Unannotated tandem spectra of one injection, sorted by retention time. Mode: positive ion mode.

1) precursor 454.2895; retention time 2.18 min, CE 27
strong (>30%): 282.2769
weak (<5%): 313.2620

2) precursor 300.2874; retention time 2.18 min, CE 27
strong (>30%): 282.2769
medium (5-30%): 300.2872 100.0750
weak (<5%): 86.0593

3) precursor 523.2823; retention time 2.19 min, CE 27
strong (>30%): 184.0721 186.0764 185.0756
medium (5-30%): 187.0797 338.2747
weak (<5%): 505.3344 86.0960

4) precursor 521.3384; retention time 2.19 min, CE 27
strong (>30%): 184.0724
medium (5-30%): 185.0749
weak (<5%): 503.3300

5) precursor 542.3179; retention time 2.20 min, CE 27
strong (>30%): 146.9809 483.2451 337.2714
medium (5-30%): 542.3184 86.0960 359.2532

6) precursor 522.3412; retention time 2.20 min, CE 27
strong (>30%): 184.0726 185.0751
medium (5-30%): 186.0763
weak (<5%): 504.3328 337.2718 522.3432 86.0961

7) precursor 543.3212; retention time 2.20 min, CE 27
strong (>30%): 146.9808 484.2482 338.2746
medium (5-30%): 543.3213 86.0960 483.2448 360.2564 337.2712 147.9841
weak (<5%): 87.0993 359.2530

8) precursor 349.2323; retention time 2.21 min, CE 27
strong (>30%): 349.2321
medium (5-30%): 151.1457 226.9041 119.0309 104.9302

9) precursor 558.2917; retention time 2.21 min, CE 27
strong (>30%): 162.9546 499.2185 86.0959 558.2916
medium (5-30%): 337.2711
weak (<5%): 104.1063

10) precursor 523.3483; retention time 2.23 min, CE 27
strong (>30%): 184.0722 186.0764 185.0756
medium (5-30%): 187.0797
weak (<5%): 505.3347 523.3452 338.2747 86.0960

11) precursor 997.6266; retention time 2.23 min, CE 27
strong (>30%): 184.0721
medium (5-30%): 520.3362
weak (<5%): 502.3259 86.0960

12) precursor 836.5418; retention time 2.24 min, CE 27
strong (>30%): 483.2446 542.3177 146.9807
medium (5-30%): 337.2714 184.0721 86.0959 359.2526
weak (<5%): 543.3208 484.2474 483.2036 104.1063

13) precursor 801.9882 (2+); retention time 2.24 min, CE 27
strong (>30%): 542.3177 483.2444
medium (5-30%): 146.9807 543.3212 337.2711 484.2474 86.0959 173.4973
weak (<5%): 359.2526

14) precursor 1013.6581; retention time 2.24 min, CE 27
strong (>30%): 184.0720
medium (5-30%): 494.3206 104.1064 520.3360
weak (<5%): 476.3095 502.3251 86.0960

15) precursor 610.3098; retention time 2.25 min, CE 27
strong (>30%): 483.2447 337.2713 542.3177 146.9807
medium (5-30%): 227.1989 220.0355 86.0959 148.8498 359.2543
weak (<5%): 148.8365 148.8591 104.1065 309.1937 559.9135 226.7986 398.8370 394.7395 140.0700 148.8254 180.1927 321.2273 468.3698 156.0976 431.6853 163.1001

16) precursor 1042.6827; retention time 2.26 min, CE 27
strong (>30%): 184.0720
medium (5-30%): 185.0755 186.0763 522.3421 521.3394
weak (<5%): 520.3356 523.3446 86.0960

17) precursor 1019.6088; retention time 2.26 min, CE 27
strong (>30%): 483.2447 542.3179 146.9807
medium (5-30%): 337.2713 184.0720 86.0959 359.2531
weak (<5%): 104.1064

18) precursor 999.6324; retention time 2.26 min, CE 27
strong (>30%): 184.0720
medium (5-30%): 185.0754 521.3394 186.0762 522.3421
weak (<5%): 520.3360 337.2711 86.0959

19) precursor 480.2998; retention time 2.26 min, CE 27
strong (>30%): 339.2775
medium (5-30%): 337.2714 338.2748 308.2929
weak (<5%): 95.0850 81.0695 109.1006

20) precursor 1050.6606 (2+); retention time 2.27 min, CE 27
strong (>30%): 184.0719 542.3178 520.3356 483.2445
medium (5-30%): 104.1063 198.0873 1050.6499 337.2712 790.9853 173.4990 146.9808 86.0958 502.3238 543.3201 531.3215 534.3521 791.4844
weak (<5%): 521.3403 1039.6658 1061.6458 484.2470 407.5825

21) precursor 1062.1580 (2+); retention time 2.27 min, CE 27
strong (>30%): 542.3177 483.2445
medium (5-30%): 543.3210 146.9807
weak (<5%): 484.2482 86.0959 337.2710 359.2529

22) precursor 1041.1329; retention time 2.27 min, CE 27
strong (>30%): 184.0723
medium (5-30%): 185.0754 521.3400 520.3367
weak (<5%): 86.0960 502.3262 503.3297

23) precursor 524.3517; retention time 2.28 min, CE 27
strong (>30%): 339.2867 186.0763 184.0720
medium (5-30%): 185.0756 187.0797
weak (<5%): 188.0807 265.2508 95.0850 352.2820 121.1004 135.1160 524.3480

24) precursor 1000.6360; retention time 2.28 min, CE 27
strong (>30%): 184.0719
medium (5-30%): 185.0755 186.0763 522.3412 521.3392
weak (<5%): 523.3442 520.3351 86.0960 337.2717

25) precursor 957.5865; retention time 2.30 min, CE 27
strong (>30%): 337.2711 338.2744 339.2774

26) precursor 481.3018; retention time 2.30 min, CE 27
strong (>30%): 340.2802 338.2745 309.2960
medium (5-30%): 339.2774 308.2928 337.2710
weak (<5%): 95.0850 81.0694 82.0727 96.0883 83.0851 109.1006

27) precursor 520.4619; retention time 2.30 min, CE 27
strong (>30%): 184.0721
weak (<5%): 86.0960

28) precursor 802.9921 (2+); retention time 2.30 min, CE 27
strong (>30%): 542.3177 483.2446 543.3209 484.2482 146.9807
medium (5-30%): 173.5048 337.2711 173.4953 86.0957 544.3242 485.2511 338.2751
weak (<5%): 359.2533 405.4236 455.7584 812.7596 319.6342 1451.6536 291.8000 125.9492 98.8638 122.5604 122.4605

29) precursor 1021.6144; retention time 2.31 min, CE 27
strong (>30%): 483.2444 146.9807 543.3207 484.2485 544.3235 542.3175 485.2507 184.0720
medium (5-30%): 337.2716 338.2747 86.0958 148.8417 147.9842 339.2776 148.8516 522.2531 148.8624 148.8300 980.3087
weak (<5%): 982.3723 148.9848 148.8090 154.9646 290.8649 185.0748 148.8202 79.1059 162.0242

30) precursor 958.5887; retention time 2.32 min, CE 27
strong (>30%): 338.2745 337.2713 339.2774
medium (5-30%): 340.2802
weak (<5%): 409.0094 184.0715 409.0356 371.9792 116.0823 341.7001

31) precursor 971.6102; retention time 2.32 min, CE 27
strong (>30%): 184.0720
medium (5-30%): 494.3208 104.1065 520.3372 476.3117
weak (<5%): 86.0957 502.3271 124.9986 407.6726

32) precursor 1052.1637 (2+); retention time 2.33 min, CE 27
strong (>30%): 184.0720 542.3181 104.1064 483.2450 543.3208
medium (5-30%): 520.3362 198.0875 521.3386 484.2488 146.9809 86.0959 337.2718 791.9913 185.0754 173.5040 532.3214 544.3254
weak (<5%): 173.4951 502.3273 105.1096 534.3534 542.3633 503.3277 1062.6425 407.9565 522.3385 798.3595 338.2749 118.2221 563.1683 137.9244 792.4910 223.2176 407.9275 137.3432 199.0915

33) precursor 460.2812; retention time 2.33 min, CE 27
strong (>30%): 155.0093 306.2764 440.5389 379.4301 135.9530 153.0690 206.2578

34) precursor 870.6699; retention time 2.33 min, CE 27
strong (>30%): 184.0720
medium (5-30%): 520.3365
weak (<5%): 502.3242 86.0958 148.8434 483.2457

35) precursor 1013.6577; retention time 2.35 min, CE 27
strong (>30%): 184.0719
medium (5-30%): 494.3203 520.3358 104.1063 476.3104
weak (<5%): 86.0958

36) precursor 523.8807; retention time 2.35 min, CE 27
strong (>30%): 184.0721 339.2868 186.0764 185.0756
medium (5-30%): 187.0797
weak (<5%): 86.0960 505.3343

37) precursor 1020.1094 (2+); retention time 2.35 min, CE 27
strong (>30%): 542.3176 483.2445
medium (5-30%): 543.3209 146.9807 184.0719
weak (<5%): 484.2482 86.0959 337.2711 359.2529

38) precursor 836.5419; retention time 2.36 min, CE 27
strong (>30%): 483.2446 542.3178 146.9807
medium (5-30%): 337.2708 359.2520 86.0959
weak (<5%): 184.0714

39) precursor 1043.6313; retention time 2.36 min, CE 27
strong (>30%): 184.0719
medium (5-30%): 185.0754 186.0761 520.3361
weak (<5%): 522.3430 86.0959 502.3240 521.3406

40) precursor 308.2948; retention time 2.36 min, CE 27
strong (>30%): 308.2923
weak (<5%): 98.0593 148.8379 148.8488 89.0590 148.8281 272.0686 277.7398 148.8625 197.8309 141.0192 148.8173

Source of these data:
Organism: Helicoverpa armigera
MS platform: Thermo Fusion Tribrid Orbitrap
Study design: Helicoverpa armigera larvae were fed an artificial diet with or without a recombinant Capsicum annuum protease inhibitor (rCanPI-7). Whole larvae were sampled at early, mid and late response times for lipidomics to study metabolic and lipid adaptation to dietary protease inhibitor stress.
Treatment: artificial diet (control)
Medium: artificial diet
Material: whole larvae
Method: positive mode
Time: late response (48 h)
Data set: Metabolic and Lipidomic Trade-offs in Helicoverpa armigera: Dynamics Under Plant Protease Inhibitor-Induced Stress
